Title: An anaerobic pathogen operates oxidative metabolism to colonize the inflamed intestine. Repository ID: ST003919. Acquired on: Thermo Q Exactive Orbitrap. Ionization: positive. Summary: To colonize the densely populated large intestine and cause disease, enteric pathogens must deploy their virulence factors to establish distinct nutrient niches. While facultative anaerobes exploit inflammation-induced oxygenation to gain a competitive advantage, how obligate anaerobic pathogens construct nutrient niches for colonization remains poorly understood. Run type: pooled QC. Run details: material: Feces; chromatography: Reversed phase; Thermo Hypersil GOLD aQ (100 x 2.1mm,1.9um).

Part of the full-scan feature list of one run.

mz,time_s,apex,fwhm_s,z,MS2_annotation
84.081,1,2.7e7,1,-,
84.081,2,2.6e7,1,-,
118.086,2,3.0e6,2,-,
84.081,3,2.6e7,1,-,
118.086,4,3.2e6,3,-,
84.081,5,2.6e7,2,-,
84.081,6,2.7e7,1,-,
84.081,7,2.7e7,2,-,
84.081,8,2.6e7,2,-,
84.081,9,2.4e7,1,-,
84.081,11,2.7e7,2,-,
84.081,12,2.3e7,1,-,
84.081,13,2.7e7,1,-,
118.086,13,3.0e6,4,-,
84.081,14,2.7e7,1,1,
84.081,15,2.6e7,0,-,
84.081,16,2.6e7,1,-,
84.081,16,2.6e7,2,-,
118.086,18,3.0e6,3,-,
84.081,18,2.6e7,2,-,
84.081,19,2.7e7,1,-,
118.086,19,3.1e6,4,-,
84.081,20,2.6e7,1,-,
84.081,22,2.4e7,1,-,
84.081,22,2.6e7,1,-,
118.086,24,3.1e6,1,1,
84.081,26,2.6e7,3,-,
84.081,28,2.7e7,2,-,
84.081,31,2.4e7,1,-,
84.081,32,2.4e7,1,-,
84.081,32,2.6e7,1,-,
84.081,35,2.7e7,1,1,
84.081,36,2.5e7,1,-,
84.081,36,2.5e7,1,-,
84.081,37,2.5e7,2,-,
84.081,38,2.6e7,1,-,
118.086,39,3.1e6,8,-,
84.081,40,2.2e7,1,-,
84.081,40,2.5e7,1,-,
84.081,41,2.6e7,1,-,
118.086,41,3.1e6,3,-,
84.081,42,2.5e7,2,-,
84.081,44,2.6e7,2,-,
84.081,45,2.3e7,1,-,
84.081,45,2.6e7,2,-,
118.086,46,3.1e6,2,-,
84.081,47,2.5e7,2,-,
82.538,52,1.4e8,4,1,
73.532,52,1.1e8,5,1,
146.165,52,5.7e7,5,1,spermidine; C7H19N3 [M+H]+
129.139,52,4.3e6,5,1,C7H17N2+
110.009,53,9.3e7,4,1,
128.019,53,5.3e7,4,1,
83.536,53,3.7e7,4,-,
94.045,53,3.6e7,4,1,
90.526,53,3.3e7,4,-,
125.986,53,3.0e7,4,1,
81.521,53,2.5e7,4,-,
100.025,53,2.2e7,4,-,
74.531,53,1.7e7,4,-,
70.013,53,1.5e7,4,-,
84.960,53,1.4e7,3,-,
71.029,53,6.6e6,4,-,
82.538,54,2.5e8,6,1,
74.032,54,1.5e7,7,-,
123.040,54,1.2e7,6,1,
79.018,54,8.3e6,5,-,
95.044,54,6.7e6,6,-,
83.015,54,5.0e6,6,-,
169.046,54,4.9e6,6,1,
143.997,54,4.4e6,7,-,
94.546,54,4.3e6,6,-,
147.113,54,3.6e6,2,-,
101.025,54,3.6e6,7,-,
82.538,55,2.7e8,5,1,
151.035,55,9.9e7,7,1,
83.038,55,3.5e7,7,-,
82.014,55,3.3e7,7,1,
265.016,55,1.9e7,6,1,
84.960,55,1.8e7,6,-,
83.039,55,1.5e7,6,-,
242.000,55,1.5e7,5,1,
223.989,55,1.3e7,6,-,
167.013,55,1.2e7,7,1,
91.543,55,1.2e7,6,-,
152.036,55,1.1e7,7,1,
239.967,55,9.8e6,6,1,
74.033,55,8.0e6,7,-,
185.983,55,7.3e6,7,1,
100.011,55,5.8e6,6,-,
144.957,55,5.5e6,7,-,
99.512,55,5.1e6,6,-,
184.986,55,4.2e6,6,-,
224.990,55,3.6e6,5,1,
99.531,55,3.6e6,5,-,
102.034,55,3.6e6,6,-,
225.987,55,3.6e6,7,1,
91.028,55,3.2e6,5,-,
116.962,55,3.2e6,7,-,
149.953,55,3.1e6,7,-,
257.977,55,3.1e6,5,-,
94.547,55,3.0e6,5,-,
198.940,55,3.0e6,6,-,
100.025,56,2.1e7,5,-,
130.086,56,1.4e7,4,1,C6H12NO2+
204.134,56,4.5e6,6,-,C8H18N3O3+
218.150,56,3.4e6,6,-,C9H20N3O3+
234.145,56,3.0e6,6,1,
73.532,57,1.1e8,6,1,
147.113,57,5.1e7,5,1,
168.077,57,5.0e6,5,1,
309.165,57,4.5e6,4,1,fructosyl-lysine; C12H24N2O7 [M+H]+
204.957,58,3.8e6,3,-,
272.944,58,3.6e6,3,-,
156.077,58,3.3e6,5,-,
169.095,59,5.6e6,5,-,
191.077,59,4.8e6,5,-,
175.119,60,4.4e7,8,1,Arginine; C6H14N4O2 [M+H]+
226.952,60,2.6e7,4,1,
90.977,60,2.3e7,5,-,
242.926,60,2.2e7,4,-,
158.964,60,9.0e6,4,-,
258.900,60,7.1e6,4,-,
378.900,60,7.1e6,4,-,
310.913,60,6.6e6,4,-,
197.101,60,5.9e6,5,1,Arginine; C6H14N4O2 [M+Na]+
362.926,60,5.8e6,4,-,
446.888,60,5.7e6,4,-,
189.160,60,5.1e6,5,-,C9H21N2O2+
294.939,60,4.7e6,4,-,
430.914,60,4.4e6,4,-,
394.875,60,3.8e6,4,-,
219.083,60,3.8e6,4,-,
462.862,60,3.6e6,4,-,
514.876,60,3.5e6,4,-,
326.887,60,3.2e6,4,-,
188.176,61,2.7e7,4,1,N1-Acetylspermidine; C9H21N3O [M+H]+
122.925,61,6.3e6,4,-,
106.951,61,5.2e6,4,-,
213.075,61,3.5e6,4,-,
156.150,61,3.2e6,4,-,
302.244,61,1.8e7,3,-,C15H32N3O3+
381.079,61,9.8e6,4,1,
219.027,61,8.6e6,3,-,
162.617,61,5.7e6,3,2,
265.112,61,5.5e6,4,-,C12H17N4OS+
104.107,62,4.4e8,3,1,C5H14NO [M]+
151.626,62,7.5e7,3,2,
527.158,62,2.1e7,3,1,
203.053,62,1.7e7,3,-,
365.105,62,1.6e7,4,1,
134.045,62,1.3e7,3,-,Aspartic acid; C4H7NO4 [M+H]+
689.211,62,1.2e7,4,1,
170.042,62,1.1e7,3,-,
319.161,62,8.0e6,3,-,
246.181,62,7.6e6,5,-,C11H24N3O3+
126.022,62,7.5e6,3,-,C2H7NO3S [M+H]+
439.142,62,6.0e6,3,-,
379.121,62,5.5e6,3,-,
217.068,62,5.5e6,3,-,
290.146,62,5.2e6,3,-,
262.140,62,4.8e6,4,-,C10H20N3O5+
543.133,62,4.6e6,6,1,
205.068,62,4.5e6,3,-,
244.166,62,3.3e6,3,-,
274.187,62,3.2e6,3,-,
329.218,62,3.1e6,3,-,
114.066,63,4.2e8,3,1,
148.061,63,2.0e8,4,1,
118.086,63,5.9e7,3,-,
90.055,63,4.0e7,3,-,
227.125,63,3.8e7,2,-,
130.050,63,2.9e7,4,-,
147.077,63,1.3e7,3,-,
176.103,63,1.3e7,4,-,Citrulline; C6H13N3O3 [M+H]+
229.130,63,1.0e7,3,-,
191.066,63,9.5e6,4,-,C6H11N2O5+
166.053,63,9.0e6,3,-,Methionine sulfoxide; C5H11NO3S [M+H]+
162.113,63,8.8e6,5,1,C7H16NO3+
490.177,63,8.7e6,3,1,
203.150,63,8.4e6,3,-,
132.066,63,6.9e6,4,-,
102.055,63,6.5e6,4,-,
159.077,63,5.0e6,3,-,
115.063,63,4.6e6,2,-,
248.088,63,3.7e6,4,-,
198.097,63,3.6e6,5,-,
176.140,63,3.6e6,3,-,
134.081,63,3.4e6,5,-,
357.225,63,3.4e6,2,-,
221.077,63,3.3e6,4,-,
177.087,63,3.2e6,4,-,
106.050,63,3.1e6,3,-,
266.124,63,2.9e6,3,-,
276.119,64,8.8e6,4,1,C10H18N3O6+
360.150,64,8.4e6,5,1,
652.230,64,7.6e6,3,1,C23H42NO20+
262.104,64,6.4e6,9,-,C9H16N3O6+
133.080,64,5.9e6,4,-,
175.072,64,5.8e6,4,-,
